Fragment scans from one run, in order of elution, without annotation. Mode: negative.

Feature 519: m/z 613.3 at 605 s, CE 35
strong (>30%): 387.2
medium (5-30%): 595.3 594.4 577.6 551.4 386.6
weak (<5%): 567.1 480.3 297.2 267.1 225.0

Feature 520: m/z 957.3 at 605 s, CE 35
strong (>30%): 895.4 730.5

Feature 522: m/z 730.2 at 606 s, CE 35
strong (>30%): 504.2 503.4
medium (5-30%): 460.2

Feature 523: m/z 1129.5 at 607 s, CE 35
strong (>30%): 1112.4 1111.6 1110.3 1093.9 995.8
medium (5-30%): 1053.3 1048.4 1016.6 829.5 680.4

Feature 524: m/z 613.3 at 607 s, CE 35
strong (>30%): 387.3
medium (5-30%): 594.1 225.1

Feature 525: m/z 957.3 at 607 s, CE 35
strong (>30%): 916.8 505.1 425.5
medium (5-30%): 827.7 739.9

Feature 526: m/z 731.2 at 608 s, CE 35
strong (>30%): 505.2
medium (5-30%): 506.3
weak (<5%): 504.2

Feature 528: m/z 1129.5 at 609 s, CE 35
strong (>30%): 1111.4 1110.8 1092.4
medium (5-30%): 966.5

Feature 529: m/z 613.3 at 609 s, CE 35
strong (>30%): 387.2
medium (5-30%): 594.3 297.2
weak (<5%): 595.5 594.9 577.5 386.0 339.5 225.1

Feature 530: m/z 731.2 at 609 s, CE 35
strong (>30%): 505.2
medium (5-30%): 506.3 504.3

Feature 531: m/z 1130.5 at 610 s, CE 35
strong (>30%): 1111.9 1100.5 984.1 966.3 834.2

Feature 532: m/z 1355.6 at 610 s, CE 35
strong (>30%): 1188.1 1129.0

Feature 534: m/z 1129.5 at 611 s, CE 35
strong (>30%): 1013.8
medium (5-30%): 1020.3

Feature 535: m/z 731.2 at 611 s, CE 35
strong (>30%): 506.2 505.1

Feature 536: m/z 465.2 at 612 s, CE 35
strong (>30%): 225.1
medium (5-30%): 310.4 239.2
weak (<5%): 422.5 222.0 196.1 167.9 154.0

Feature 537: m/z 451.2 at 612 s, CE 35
strong (>30%): 227.2 226.1 225.1
weak (<5%): 413.9 412.9 163.0 156.0 155.0 154.1

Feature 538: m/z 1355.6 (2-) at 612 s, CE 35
strong (>30%): 1983.3 1969.9
medium (5-30%): 1997.6 1941.1 1907.4 1209.7
weak (<5%): 2000.0 1989.0 1987.3 1958.8 1932.8 1894.0 1868.8 1840.4 1809.7 1451.6 1193.6

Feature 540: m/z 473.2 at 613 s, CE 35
strong (>30%): 225.1
medium (5-30%): 154.0
weak (<5%): 163.1

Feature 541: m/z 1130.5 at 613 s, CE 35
strong (>30%): 1095.7 1086.5 1067.0 1058.8 856.5 849.6 838.5 711.1
medium (5-30%): 1112.7 503.6

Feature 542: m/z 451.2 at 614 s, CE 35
strong (>30%): 227.1 226.0 225.1
weak (<5%): 164.2 155.0 154.1

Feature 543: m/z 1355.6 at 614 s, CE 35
strong (>30%): 1031.4 1030.8 891.2

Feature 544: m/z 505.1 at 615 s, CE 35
strong (>30%): 476.2
medium (5-30%): 488.2 461.2 460.2 458.1 447.2 279.0
weak (<5%): 470.1 459.2 250.0 233.0 205.9

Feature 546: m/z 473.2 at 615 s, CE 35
strong (>30%): 225.1
medium (5-30%): 154.0
weak (<5%): 163.1

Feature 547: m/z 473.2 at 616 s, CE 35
strong (>30%): 225.1
medium (5-30%): 226.2 154.1
weak (<5%): 163.1

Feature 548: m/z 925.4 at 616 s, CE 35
strong (>30%): 885.8 875.4 845.3 772.3 697.2 691.1 619.0 368.2
medium (5-30%): 907.7 781.3 699.1 499.9

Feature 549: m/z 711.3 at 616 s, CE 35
strong (>30%): 369.2 351.2 309.2
medium (5-30%): 651.4 485.3 267.1 225.1 208.0
weak (<5%): 693.4 621.2 531.5 333.1

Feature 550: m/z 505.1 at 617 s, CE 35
strong (>30%): 476.2
medium (5-30%): 488.2 461.3 460.2 458.2 447.2 279.0 250.0
weak (<5%): 470.2 459.2 235.1 233.1 206.0

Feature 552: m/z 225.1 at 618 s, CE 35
strong (>30%): 163.0 154.0
medium (5-30%): 207.1 181.2
weak (<5%): 110.0 87.9

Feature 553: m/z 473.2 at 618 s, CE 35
strong (>30%): 225.1
medium (5-30%): 154.0
weak (<5%): 163.1

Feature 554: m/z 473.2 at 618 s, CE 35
strong (>30%): 226.0 225.1
medium (5-30%): 154.1
weak (<5%): 155.0

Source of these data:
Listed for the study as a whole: food metagenome, blank sample
Instrument: LTQ-FT (Thermo Fisher Scientific)
Run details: food: Pork hum; organism: food metagenome
Project: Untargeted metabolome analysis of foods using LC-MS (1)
